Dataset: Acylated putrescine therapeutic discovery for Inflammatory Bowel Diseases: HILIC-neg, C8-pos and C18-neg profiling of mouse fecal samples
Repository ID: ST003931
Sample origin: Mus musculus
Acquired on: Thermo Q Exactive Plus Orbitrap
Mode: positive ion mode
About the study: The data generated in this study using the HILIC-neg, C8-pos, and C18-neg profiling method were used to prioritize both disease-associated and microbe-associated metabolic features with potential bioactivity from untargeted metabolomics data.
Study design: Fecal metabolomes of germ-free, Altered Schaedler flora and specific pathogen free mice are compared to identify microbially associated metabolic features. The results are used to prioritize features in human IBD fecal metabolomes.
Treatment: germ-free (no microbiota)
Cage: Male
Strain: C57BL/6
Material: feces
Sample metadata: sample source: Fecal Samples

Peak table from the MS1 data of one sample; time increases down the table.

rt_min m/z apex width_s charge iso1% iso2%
7.69 721.200 8.1e5 9 - - -
7.69 828.934 3.2e5 5 - - -
7.70 572.525 1.2e6 4 1 42 9
7.70 418.425 7.3e5 3 1 24 -
7.70 401.399 6.3e5 3 1 28 -
7.70 955.709 5.9e5 8 2 111 -
7.70 556.530 3.9e5 4 1 33 -
7.70 626.209 3.5e5 7 2 52 -
7.70 545.910 3.2e5 7 - - -
7.70 678.508 2.4e5 6 - - -
7.70 397.368 2.4e5 5 - - -
7.70 772.534 2.0e5 3 1 44 -
7.70 884.544 1.9e5 5 - - -
7.70 735.875 7.1e5 8 1 47 -
7.70 658.830 3.6e5 9 - - -
7.71 615.203 4.7e5 7 - - -
7.71 829.268 3.0e5 4 - - -
7.71 390.371 2.5e5 5 - - -
7.71 431.352 5.2e5 5 - - -
7.71 545.408 4.0e5 7 - - -
7.71 814.593 3.0e5 7 - - -
7.71 556.917 3.7e5 7 - - -
7.71 1082.704 2.9e5 4 1 45 -
7.71 813.924 2.4e5 8 1 73 -
7.71 600.497 2.0e5 4 - - -
7.72 578.515 3.9e5 4 1 40 -
7.72 438.347 3.2e5 5 - - -
7.72 721.534 9.3e5 9 3 70 -
7.72 415.357 5.6e5 5 - - -
7.72 644.489 2.3e5 6 - - -
7.73 1081.700 4.8e5 3 - - -
7.73 614.952 3.7e5 6 2 104 -
7.73 707.528 3.6e5 8 - - -
7.73 825.749 1.1e6 3 1 76 25
7.73 648.443 6.6e5 5 1 45 -
7.73 451.334 5.3e5 4 1 32 15
7.73 1040.674 5.1e5 5 1 53 20
7.73 750.713 4.9e5 5 1 53 21
7.73 847.731 4.5e5 4 1 68 29
7.73 603.945 4.0e5 6 2 98 -
7.73 545.659 3.8e5 9 - - -
7.73 626.459 2.8e5 8 - - -
7.73 604.698 2.1e5 8 - - -
7.73 529.354 2.0e5 5 - - -
7.73 772.695 2.0e5 5 - - -
7.73 615.704 1.9e5 6 - - -
7.73 714.552 1.8e5 3 1 51 -
7.74 447.383 2.4e5 5 1 37 -
7.74 593.691 2.4e5 5 - - -
7.74 800.252 2.3e5 6 - - -
7.75 534.402 2.7e5 7 - - -
7.75 523.395 2.0e5 12 - - -
7.75 706.525 9.9e5 9 3 105 -
7.75 534.653 3.8e5 8 - - -
7.75 814.258 3.4e5 7 - - -
7.75 673.739 2.2e5 6 - - -
7.76 692.518 8.6e5 9 - - -
7.76 604.196 6.6e5 5 - - -
7.76 662.984 2.8e5 4 - - -
7.76 1029.258 2.6e5 7 2 69 -
7.76 427.415 3.4e5 4 1 27 -
7.76 799.249 3.3e5 7 3 138 -
7.76 534.904 2.7e5 6 - - -
7.76 523.897 2.1e5 6 - - -
7.77 691.849 1.0e6 10 1 39 -
7.77 784.574 4.7e5 7 3 111 -
7.77 593.440 3.9e5 7 - - -
7.77 582.684 2.5e5 9 - - -
7.77 444.441 5.3e5 4 1 30 -
7.77 662.733 2.7e5 6 - - -
7.77 770.901 2.6e5 6 - - -
7.77 523.646 2.5e5 6 - - -
7.77 507.402 2.0e5 5 1 30 -
7.78 593.189 4.6e5 9 - - -
7.78 589.447 3.3e5 4 1 45 -
7.78 1028.757 2.1e5 7 - - -
7.78 592.939 3.8e5 7 - - -
7.78 785.577 2.5e5 6 - - -
7.78 1007.747 1.8e5 8 - - -
7.79 582.183 4.8e5 9 - - -
7.79 692.183 1.1e6 10 1 16 -
7.79 677.173 1.1e6 10 - - -
7.79 581.932 4.2e5 7 2 82 -
7.79 862.957 1.8e5 6 - - -
7.80 769.898 5.5e5 7 3 116 -
7.80 640.469 2.8e5 6 - - -
7.80 878.620 3.4e5 6 - - -
7.80 651.476 2.0e5 7 - - -
7.81 755.557 8.3e5 7 3 72 -
7.81 770.567 4.6e5 9 - - -
7.82 984.730 4.5e5 9 - - -
7.82 640.719 3.5e5 8 - - -
7.82 651.726 2.8e5 8 2 48 -
7.82 657.507 2.3e5 7 - - -
7.82 1006.744 2.2e5 7 2 130 -
7.82 409.347 2.2e5 4 1 31 -
7.82 879.624 1.9e5 5 - - -
7.82 848.616 1.8e5 6 - - -
7.82 640.970 2.8e5 7 - - -
7.82 571.678 2.0e5 7 - - -
7.83 651.977 2.3e5 8 - - -
7.83 560.671 1.8e5 7 - - -
7.83 677.842 8.4e5 10 - - -
7.83 571.176 6.4e5 7 - - -
7.83 755.222 6.4e5 9 - - -
7.83 740.566 6.3e5 3 1 49 -
7.83 571.427 4.4e5 7 - - -
7.83 678.176 4.1e5 8 - - -
7.83 663.835 2.0e5 12 3 61 -
7.84 718.583 8.9e5 4 1 44 12
7.84 663.502 6.9e5 9 - - -
7.84 481.366 2.4e5 3 - - -
7.84 474.452 2.3e5 4 - - -
7.84 848.281 2.0e5 7 - - -
7.84 740.881 8.8e5 9 3 83 -
7.84 522.597 8.1e5 4 1 41 9
7.84 629.461 3.1e5 8 - - -
7.84 833.271 2.1e5 8 3 141 -
7.84 641.221 1.9e5 4 - - -
7.85 985.232 5.6e5 9 2 62 -
7.85 570.925 3.7e5 10 - - -
7.85 559.919 4.4e5 7 2 93 -
7.86 409.383 6.1e5 6 1 37 -
7.86 449.376 5.2e5 9 1 33 -
7.86 560.170 4.8e5 9 - - -
7.86 425.398 3.5e5 5 - - -
7.87 655.491 4.4e5 3 1 38 -
7.87 548.912 3.7e5 6 2 94 -
7.87 833.940 2.0e5 7 - - -
7.87 306.277 8.0e5 54 - - -
7.87 629.964 3.3e5 7 - - -
7.87 1058.279 2.1e5 8 1 36 -
7.87 1080.293 1.8e5 7 2 76 -
7.87 726.540 7.2e5 9 - - -
7.87 618.706 4.8e5 8 2 47 -
7.87 629.713 4.5e5 9 2 43 -
7.87 818.930 4.4e5 6 3 74 -
7.87 594.507 4.3e5 3 1 39 -
7.87 699.512 1.9e5 6 - - -
7.88 538.407 2.4e5 7 - - -
7.89 581.454 5.0e5 10 1 35 -
7.89 818.596 2.5e5 8 - - -
7.89 594.582 1.9e5 5 1 55 -
7.89 572.525 7.6e5 4 1 34 -
7.89 650.536 6.7e5 5 1 43 -
7.89 607.449 4.8e5 5 1 26 -
7.89 738.505 4.5e5 4 1 40 -
7.89 549.163 4.5e5 8 2 35 -
7.89 618.456 3.2e5 9 1 33 -
7.89 741.549 3.1e5 6 - - -
7.90 401.378 5.6e5 4 1 26 -
7.90 618.957 4.3e5 8 - - -
7.90 804.589 4.1e5 7 - - -
7.90 423.360 4.0e5 3 1 41 -
7.90 617.514 3.4e5 3 1 36 -
7.90 538.157 3.3e5 7 2 50 -
7.90 698.512 2.7e5 4 - - -
7.90 677.242 2.2e5 6 2 83 -
7.90 671.561 2.1e5 3 1 45 -
7.90 441.394 1.9e5 13 - - -
7.90 653.553 1.9e5 5 - - -
7.90 725.871 9.3e5 8 1 41 -
7.90 607.700 5.7e5 7 2 52 -
7.90 706.598 5.1e5 3 1 47 -
7.90 803.920 4.1e5 8 - - -
7.90 1057.777 1.9e5 9 - - -
7.91 607.950 4.7e5 7 - - -
7.91 537.906 2.8e5 9 - - -
7.91 790.248 2.7e5 7 - - -
7.91 676.992 2.1e5 3 - - -
7.91 688.500 1.9e5 5 - - -
7.91 652.550 1.9e5 5 - - -
7.91 1083.715 2.8e5 3 1 60 -
7.91 726.206 1.1e6 9 1 17 -
7.91 804.255 5.8e5 8 - - -
7.91 740.548 5.8e5 8 - - -
7.91 559.472 4.4e5 4 - - -
7.91 554.515 4.1e5 6 1 44 -
7.91 699.592 3.3e5 7 - - -
7.91 701.607 2.7e5 3 1 54 -
7.91 234.950 2.0e5 170 - - -
7.92 452.363 6.4e5 7 - - -
7.92 596.693 6.3e5 7 2 47 -
7.92 789.914 5.9e5 5 - - -
7.92 665.986 3.0e5 5 - - -
7.92 433.395 2.0e5 3 - - -
7.92 804.923 2.0e5 7 - - -
7.92 437.375 5.4e5 5 1 37 -
7.92 596.442 4.2e5 7 2 94 -
7.92 469.345 1.9e5 6 - - -
7.93 774.570 6.2e5 8 1 52 -
7.93 789.245 5.2e5 7 3 137 -
7.93 697.524 4.3e5 8 - - -
7.93 666.236 3.3e5 6 2 51 -
7.93 676.170 3.0e5 3 - - -
7.93 712.534 2.4e5 4 - - -
7.94 577.502 1.1e6 10 - - -
7.94 602.512 5.4e5 4 - - -
7.94 655.230 4.5e5 7 2 45 -
7.94 481.382 3.6e5 4 - - -
